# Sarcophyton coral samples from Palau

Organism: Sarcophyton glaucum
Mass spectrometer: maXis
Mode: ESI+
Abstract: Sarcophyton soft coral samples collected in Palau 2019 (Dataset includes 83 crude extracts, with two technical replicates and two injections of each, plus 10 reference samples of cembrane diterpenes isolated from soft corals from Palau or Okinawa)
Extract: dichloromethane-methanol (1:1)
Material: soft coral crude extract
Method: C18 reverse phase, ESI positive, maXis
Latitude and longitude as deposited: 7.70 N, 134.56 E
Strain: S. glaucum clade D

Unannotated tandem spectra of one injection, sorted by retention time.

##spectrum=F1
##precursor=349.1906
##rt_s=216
Ion m/z | Relative intensity
91.0193 | 441
93.0355 | 571
95.0519 | 415
105.0375 | 810
107.0531 | 556
119.0556 | 853
121.0713 | 442
129.0409 | 407
131.0565 | 952
133.0725 | 757
135.0524 | 854
143.0582 | 761
145.0742 | 999
147.0538 | 738
147.0903 | 473
149.0700 | 537
151.0488 | 368
155.0598 | 456
157.0755 | 849
159.0546 | 493
159.0913 | 640
161.0713 | 715
163.0507 | 454
169.0769 | 516
171.0920 | 744
173.0718 | 648
175.0878 | 930
177.0676 | 873
181.0772 | 365
183.0940 | 504
185.1104 | 398
187.0888 | 510
197.1108 | 520
199.0900 | 476
209.1115 | 398
211.1287 | 378

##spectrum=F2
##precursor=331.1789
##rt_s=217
Ion m/z | Relative intensity
93.0354 | 460
95.0519 | 334
105.0375 | 725
107.0527 | 548
119.0553 | 817
121.0709 | 457
123.0514 | 422
129.0399 | 389
131.0568 | 750
133.0731 | 999
135.0517 | 694
143.0583 | 637
145.0745 | 944
147.0539 | 683
147.0906 | 401
149.0700 | 633
155.0598 | 361
157.0754 | 763
159.0558 | 479
159.0913 | 765
161.0718 | 661
161.1076 | 345
163.0511 | 387
169.0775 | 494
171.0928 | 514
173.0710 | 510
173.1089 | 433
175.0516 | 322
175.0881 | 511
177.0671 | 931
183.0938 | 423
185.1099 | 348
187.0891 | 502
199.0907 | 322
215.0879 | 385
239.1260 | 367

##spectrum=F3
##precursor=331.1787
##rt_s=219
Ion m/z | Relative intensity
93.0360 | 474
95.0143 | 327
105.0377 | 999
107.0537 | 626
109.0328 | 479
117.0380 | 384
119.0546 | 735
121.0349 | 280
121.0714 | 396
123.0508 | 307
131.0569 | 909
133.0374 | 305
133.0723 | 657
135.0520 | 564
143.0583 | 659
145.0735 | 874
147.0532 | 612
147.0889 | 355
149.0699 | 914
157.0750 | 700
159.0543 | 422
159.0907 | 887
161.0714 | 686
163.0502 | 345
163.0855 | 318
169.0767 | 491
171.0930 | 441
173.0714 | 408
173.1092 | 431
175.0892 | 454
177.0677 | 388
183.0951 | 463
185.1094 | 325
187.0889 | 426
201.1064 | 305
209.1120 | 325

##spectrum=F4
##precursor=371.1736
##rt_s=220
Ion m/z | Relative intensity
91.0190 | 28
119.0552 | 26
121.0706 | 24
133.0732 | 36
143.0583 | 24
145.0744 | 22
146.0076 | 32
157.0778 | 25
159.0552 | 22
161.0711 | 24
163.0501 | 22
174.0425 | 22
175.0501 | 44
175.0890 | 21
187.0914 | 25
191.0835 | 22
202.0390 | 68
203.0473 | 33
214.0789 | 26
227.0871 | 22
229.0993 | 70
243.1181 | 32
283.1140 | 27
286.1025 | 75
299.1482 | 49
325.1284 | 25
325.1638 | 36
327.1456 | 51
339.1466 | 32
341.1639 | 26
353.1640 | 34
354.1684 | 24
355.1759 | 161
369.1609 | 73
369.1941 | 89
371.1740 | 999

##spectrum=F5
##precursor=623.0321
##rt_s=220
Ion m/z | Relative intensity
289.9289 | 49
331.9432 | 69
351.9494 | 72
353.9452 | 40
393.9622 | 178
413.9704 | 110
415.9653 | 106
455.9818 | 142
457.9799 | 54
475.9884 | 159
477.9849 | 295
540.0040 | 851
541.0045 | 104
558.0161 | 260
623.0319 | 999

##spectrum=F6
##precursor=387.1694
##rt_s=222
Ion m/z | Relative intensity
105.0371 | 212
107.0537 | 120
119.0560 | 139
131.0575 | 128
133.0728 | 217
145.0748 | 200
157.0747 | 122
159.0900 | 142
161.0754 | 124
163.0513 | 124
169.0761 | 117
171.0908 | 123
173.0732 | 145
185.0349 | 117
188.0223 | 998
189.0275 | 117
197.0739 | 213
197.1127 | 134
203.1225 | 429
227.0855 | 806
245.0966 | 130
255.0825 | 410
269.0975 | 148
325.1293 | 661
327.1800 | 123
339.1826 | 203
341.1621 | 231
343.1741 | 313
345.1927 | 129
353.1615 | 205
355.1769 | 387
359.1783 | 127
369.1567 | 169
371.1746 | 160
385.1897 | 999
387.1706 | 864

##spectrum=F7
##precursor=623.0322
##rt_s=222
Ion m/z | Relative intensity
289.9285 | 46
331.9431 | 81
351.9507 | 65
353.9462 | 40
393.9633 | 166
413.9706 | 95
415.9654 | 90
455.9820 | 157
457.9816 | 46
475.9889 | 169
477.9855 | 291
540.0042 | 786
541.0066 | 90
558.0150 | 254
623.0323 | 999

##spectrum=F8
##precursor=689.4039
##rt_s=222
Ion m/z | Relative intensity
160.0604 | 17
163.0490 | 10
257.1355 | 10
311.1503 | 84
312.1545 | 18
325.1640 | 21
327.1454 | 11
339.1497 | 16
339.1819 | 41
340.1892 | 21
341.1963 | 41
342.2016 | 10
343.2118 | 23
353.1621 | 165
354.1666 | 57
355.1785 | 568
356.1823 | 138
357.1936 | 999
358.1975 | 196
359.1743 | 34
359.2075 | 94
360.2126 | 21
369.1562 | 12
371.1738 | 33
372.1763 | 13
373.1890 | 87
374.1927 | 19
689.4036 | 24

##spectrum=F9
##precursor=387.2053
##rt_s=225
Ion m/z | Relative intensity
124.9913 | 234
125.9955 | 14
145.0734 | 11
285.1681 | 779
286.1715 | 117
287.1732 | 14
327.1804 | 18
355.1758 | 14
385.1894 | 19
387.2055 | 999

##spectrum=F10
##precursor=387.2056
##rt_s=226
Ion m/z | Relative intensity
93.0355 | 20
105.0366 | 23
107.0544 | 25
117.0390 | 14
119.0546 | 18
121.0717 | 16
124.9912 | 339
131.0566 | 18
133.0716 | 25
135.0526 | 21
143.0580 | 13
145.0735 | 23
149.1059 | 25
157.0763 | 17
163.0507 | 30
166.1348 | 32
169.0736 | 13
171.0928 | 12
173.0719 | 12
175.0879 | 13
177.0678 | 21
188.0213 | 22
208.1494 | 69
211.0926 | 13
227.0858 | 14
285.1681 | 925
286.1717 | 141
287.1752 | 16
325.1277 | 30
327.1814 | 26
330.1961 | 14
343.1402 | 16
355.1783 | 18
358.1919 | 29
385.1885 | 23
387.2054 | 999

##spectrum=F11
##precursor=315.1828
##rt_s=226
Ion m/z | Relative intensity
91.0196 | 141
93.0357 | 182
105.0376 | 306
107.0537 | 246
119.0550 | 244
121.0710 | 134
131.0567 | 316
133.0726 | 198
135.0524 | 295
143.0581 | 219
145.0741 | 306
147.0533 | 137
147.0901 | 144
149.0329 | 132
149.0695 | 181
156.0672 | 143
157.0755 | 278
159.0552 | 235
159.0910 | 152
161.0712 | 160
163.0505 | 999
169.0768 | 180
171.0927 | 339
173.0723 | 153
175.0520 | 282
177.0677 | 424
183.0938 | 159
189.0692 | 196
195.0951 | 136
197.1107 | 123
199.0905 | 213
209.1119 | 172
211.1280 | 133
213.1071 | 122
217.1027 | 139
239.1250 | 123

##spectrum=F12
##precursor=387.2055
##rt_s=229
Ion m/z | Relative intensity
124.9913 | 278
285.1681 | 966
286.1717 | 135
287.1738 | 20
327.1826 | 23
355.1758 | 13
385.1892 | 42
387.2054 | 999

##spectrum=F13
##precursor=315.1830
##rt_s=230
Ion m/z | Relative intensity
91.0197 | 374
93.0358 | 541
95.0512 | 294
105.0376 | 768
107.0530 | 623
109.0335 | 326
119.0549 | 717
121.0711 | 463
123.0511 | 289
131.0568 | 688
133.0730 | 910
135.0516 | 625
142.0505 | 406
143.0584 | 625
145.0744 | 875
147.0529 | 421
147.0898 | 401
149.0695 | 425
155.0602 | 358
157.0754 | 808
159.0556 | 385
159.0916 | 470
161.0713 | 583
163.0504 | 999
169.0768 | 434
171.0927 | 571
173.1082 | 315
175.0523 | 352
175.0881 | 682
177.0674 | 651
183.0941 | 438
185.1096 | 342
195.0951 | 299
197.1104 | 371
199.0897 | 337
211.1286 | 355

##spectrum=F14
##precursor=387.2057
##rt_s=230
Ion m/z | Relative intensity
107.0542 | 11
124.9913 | 337
125.9945 | 21
133.0711 | 10
135.0518 | 10
145.0747 | 11
149.0713 | 12
188.0250 | 12
208.1492 | 14
285.1680 | 966
286.1716 | 149
287.1728 | 17
327.1812 | 24
355.1784 | 28
385.1908 | 31
387.2053 | 999

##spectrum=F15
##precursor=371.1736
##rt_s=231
Ion m/z | Relative intensity
105.0380 | 11
121.0695 | 11
133.0721 | 11
145.0738 | 11
175.0864 | 10
177.0689 | 16
188.0224 | 90
203.1237 | 24
213.0683 | 12
217.0635 | 14
227.0853 | 23
253.1035 | 10
255.0831 | 20
311.1485 | 108
312.1519 | 23
313.1278 | 21
325.1292 | 999
326.1320 | 126
327.1364 | 24
339.1458 | 226
340.1506 | 28
353.1603 | 53
354.1657 | 14
355.1787 | 29
369.1928 | 14
371.1745 | 73

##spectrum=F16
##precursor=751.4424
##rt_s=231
Ion m/z | Relative intensity
124.9911 | 33
285.1686 | 174
286.1739 | 30
311.1498 | 12
325.1293 | 64
326.1341 | 14
353.1613 | 30
355.1785 | 30
357.1940 | 16
371.1726 | 140
372.1776 | 34
373.1874 | 25
385.1907 | 54
386.1955 | 16
387.2057 | 999
388.2091 | 241
389.2113 | 48
399.2064 | 25
400.2133 | 30
401.1864 | 64
401.2207 | 62
402.1896 | 13
402.2260 | 14
403.2001 | 74
404.2058 | 19
404.2409 | 11
405.1830 | 18
405.2160 | 18
415.2026 | 25
416.2043 | 14
417.2155 | 12

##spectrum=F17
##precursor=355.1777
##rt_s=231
Ion m/z | Relative intensity
91.0194 | 67
93.0349 | 81
105.0374 | 126
107.0540 | 54
109.0701 | 38
119.0542 | 70
121.0714 | 83
130.0484 | 44
131.0577 | 77
133.0726 | 109
143.0599 | 65
144.0608 | 38
145.0725 | 84
147.0527 | 39
147.0898 | 64
156.0661 | 47
157.0766 | 76
161.0707 | 73
163.0496 | 105
164.0520 | 38
165.0662 | 41
167.0603 | 49
171.0923 | 83
177.0671 | 124
185.1082 | 42
187.0151 | 39
189.0764 | 38
191.0824 | 39
195.0925 | 44
197.1090 | 59
199.0915 | 60
209.1108 | 67
273.1028 | 45
314.1982 | 74
353.1609 | 95
355.1770 | 999

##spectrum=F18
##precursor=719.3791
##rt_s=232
Ion m/z | Relative intensity
188.0223 | 38
227.0859 | 24
270.1076 | 12
311.1492 | 104
312.1530 | 20
325.1296 | 506
326.1329 | 96
327.1364 | 13
339.1462 | 55
340.1498 | 12
353.1624 | 233
354.1667 | 67
355.1741 | 14
371.1738 | 999
372.1771 | 236
373.1833 | 44

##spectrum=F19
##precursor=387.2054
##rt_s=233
Ion m/z | Relative intensity
81.0342 | 34
93.0354 | 50
95.0514 | 36
105.0373 | 31
107.0535 | 66
109.0681 | 34
119.0544 | 47
121.0702 | 31
124.9910 | 176
131.0589 | 37
133.0719 | 40
143.0591 | 32
145.0733 | 54
147.0526 | 32
149.0708 | 41
149.1055 | 126
159.0560 | 33
159.0901 | 42
163.0506 | 101
165.0663 | 36
166.1355 | 95
175.0530 | 43
177.0678 | 48
187.0872 | 37
208.1487 | 333
253.1418 | 38
285.1686 | 558
286.1713 | 73
288.1849 | 40
314.1996 | 42
325.1275 | 62
330.1948 | 124
355.1758 | 98
358.1919 | 123
385.1897 | 56
387.2053 | 999

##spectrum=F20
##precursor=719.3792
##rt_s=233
Ion m/z | Relative intensity
188.0224 | 52
227.0858 | 28
270.1070 | 14
311.1493 | 121
312.1521 | 22
325.1295 | 602
326.1328 | 113
327.1367 | 15
339.1460 | 69
340.1493 | 13
341.1985 | 22
353.1623 | 268
354.1669 | 83
355.1752 | 32
357.1924 | 18
369.1568 | 12
371.1735 | 999
372.1770 | 239
373.1871 | 101
374.1929 | 14
387.2054 | 47
389.1844 | 12
399.2057 | 16

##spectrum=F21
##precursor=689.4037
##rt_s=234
Ion m/z | Relative intensity
188.0227 | 39
227.0858 | 35
285.1686 | 22
297.1299 | 18
311.1498 | 115
315.1841 | 17
325.1288 | 553
326.1326 | 119
327.1783 | 33
339.1476 | 79
339.1819 | 221
340.1853 | 56
341.1977 | 999
342.2006 | 258
343.2125 | 187
344.2178 | 24
345.2277 | 30
353.1611 | 273
354.1679 | 81
355.1780 | 373
356.1813 | 75
357.1947 | 303
358.1986 | 79
359.2095 | 126
360.2120 | 25
369.1585 | 23
369.1958 | 23
371.1734 | 965
372.1764 | 186
373.1895 | 242
374.1918 | 44
375.2003 | 29
375.2390 | 18
387.2050 | 56
389.1515 | 26
389.1866 | 18

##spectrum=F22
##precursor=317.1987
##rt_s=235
Ion m/z | Relative intensity
91.0197 | 342
93.0355 | 692
95.0151 | 402
95.0520 | 343
105.0376 | 952
107.0533 | 755
109.0333 | 467
109.0696 | 293
119.0552 | 890
121.0350 | 305
121.0710 | 516
129.0403 | 296
131.0566 | 876
133.0727 | 999
135.0519 | 502
142.0502 | 311
143.0582 | 854
145.0743 | 913
147.0542 | 461
147.0903 | 527
149.0692 | 625
157.0756 | 799
159.0551 | 320
159.0911 | 653
161.0709 | 700
163.0507 | 901
163.0868 | 391
169.0765 | 466
171.0929 | 684
173.0718 | 447
173.1091 | 396
175.0879 | 545
177.0675 | 471
183.0935 | 469
185.1101 | 329
199.0912 | 295

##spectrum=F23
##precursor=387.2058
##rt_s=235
Ion m/z | Relative intensity
121.0344 | 29
124.9915 | 135
131.0565 | 32
133.0718 | 34
135.0519 | 48
145.0730 | 51
147.0531 | 29
149.1059 | 25
157.0760 | 28
161.0722 | 26
161.1075 | 25
163.0493 | 35
165.0655 | 34
173.0712 | 39
175.0535 | 32
175.0871 | 30
177.0669 | 29
183.0928 | 41
189.1029 | 25
191.0810 | 25
199.0889 | 27
208.1490 | 36
211.0909 | 30
285.1674 | 520
286.1684 | 29
313.1645 | 25
315.1433 | 25
315.1777 | 24
327.1815 | 43
343.1809 | 31
355.1769 | 46
356.2092 | 98
357.2058 | 42
385.1893 | 118
385.2274 | 42
387.2067 | 999

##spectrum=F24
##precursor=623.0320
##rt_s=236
Ion m/z | Relative intensity
269.9230 | 38
289.9279 | 48
331.9425 | 77
351.9500 | 68
353.9446 | 50
393.9626 | 167
413.9694 | 115
415.9662 | 115
455.9811 | 134
457.9777 | 51
475.9901 | 167
477.9848 | 279
540.0034 | 835
541.0075 | 90
558.0143 | 258
623.0317 | 999

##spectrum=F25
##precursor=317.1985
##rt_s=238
Ion m/z | Relative intensity
81.0335 | 349
91.0199 | 517
93.0355 | 568
95.0154 | 437
95.0517 | 356
105.0375 | 999
107.0534 | 963
109.0329 | 376
119.0552 | 812
121.0711 | 739
131.0569 | 930
133.0728 | 810
135.0525 | 573
143.0581 | 718
145.0738 | 957
147.0535 | 454
147.0899 | 593
149.0697 | 715
155.0590 | 348
157.0749 | 926
159.0552 | 405
159.0910 | 711
161.0714 | 611
163.0505 | 608
169.0768 | 537
171.0923 | 785
173.0719 | 392
173.1085 | 564
175.0880 | 696
177.0679 | 468
183.0943 | 447
185.1093 | 464
189.1058 | 339
197.1105 | 418
209.1115 | 365
211.1276 | 347

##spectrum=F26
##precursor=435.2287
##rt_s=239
Ion m/z | Relative intensity
95.0140 | 9
105.0366 | 11
110.0028 | 10
111.0105 | 10
145.0713 | 10
159.0926 | 9
161.0673 | 11
163.0456 | 26
177.0713 | 9
184.0494 | 15
190.0728 | 9
191.0838 | 16
195.0789 | 15
214.0610 | 10
247.1124 | 14
282.1299 | 99
283.1300 | 15
301.1653 | 10
315.1107 | 9
315.1469 | 47
316.1482 | 10
330.1678 | 16
331.1761 | 340
332.1792 | 64
333.1868 | 9
339.1649 | 9
344.1765 | 10
357.1936 | 19
358.2021 | 9
373.1593 | 12
375.2071 | 10
403.2007 | 44
405.2107 | 9
433.2098 | 36
433.2512 | 24
435.2285 | 999

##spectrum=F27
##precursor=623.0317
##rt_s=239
Ion m/z | Relative intensity
269.9203 | 44
289.9290 | 60
331.9425 | 80
351.9496 | 55
353.9440 | 43
393.9629 | 163
413.9696 | 96
415.9652 | 108
455.9828 | 159
457.9782 | 49
475.9887 | 171
477.9841 | 276
540.0033 | 834
541.0049 | 86
558.0137 | 249
623.0314 | 999

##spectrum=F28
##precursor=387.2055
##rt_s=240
Ion m/z | Relative intensity
93.0348 | 25
95.0532 | 30
105.0382 | 47
109.0680 | 15
119.0553 | 25
124.9917 | 137
131.0571 | 24
133.0362 | 17
133.0706 | 25
145.0755 | 30
149.0707 | 32
157.0749 | 23
158.0793 | 19
159.0560 | 19
159.0906 | 33
169.0733 | 20
171.0928 | 26
177.0645 | 23
183.0926 | 18
187.0898 | 18
189.0660 | 17
227.0839 | 18
285.1685 | 411
286.1714 | 60
326.2042 | 16
327.1790 | 26
339.1763 | 17
341.1702 | 15
343.1797 | 24
353.1660 | 15
355.1766 | 50
357.1891 | 17
369.1968 | 26
385.1884 | 196
385.2260 | 67
387.2050 | 999

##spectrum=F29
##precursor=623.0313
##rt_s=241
Ion m/z | Relative intensity
289.9279 | 47
331.9429 | 91
351.9500 | 47
393.9634 | 183
395.9578 | 41
413.9696 | 108
415.9644 | 106
455.9822 | 161
457.9771 | 47
475.9889 | 179
477.9854 | 310
540.0042 | 846
541.0062 | 104
558.0137 | 255
623.0311 | 999

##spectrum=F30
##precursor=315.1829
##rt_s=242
Ion m/z | Relative intensity
91.0194 | 402
93.0359 | 476
95.0513 | 382
105.0371 | 890
107.0528 | 583
109.0331 | 360
119.0552 | 999
121.0713 | 537
131.0568 | 860
133.0726 | 906
135.0518 | 545
143.0584 | 845
145.0739 | 901
147.0528 | 588
147.0904 | 550
149.0700 | 568
155.0594 | 374
157.0753 | 988
159.0548 | 603
159.0909 | 769
161.0702 | 641
163.0497 | 444
165.0664 | 347
169.0770 | 519
171.0933 | 489
173.1080 | 491
175.0886 | 438
177.0674 | 797
183.0942 | 585
187.0896 | 565
187.1253 | 441
197.1128 | 388
199.0895 | 358
213.1068 | 442
215.1234 | 441
315.1816 | 376
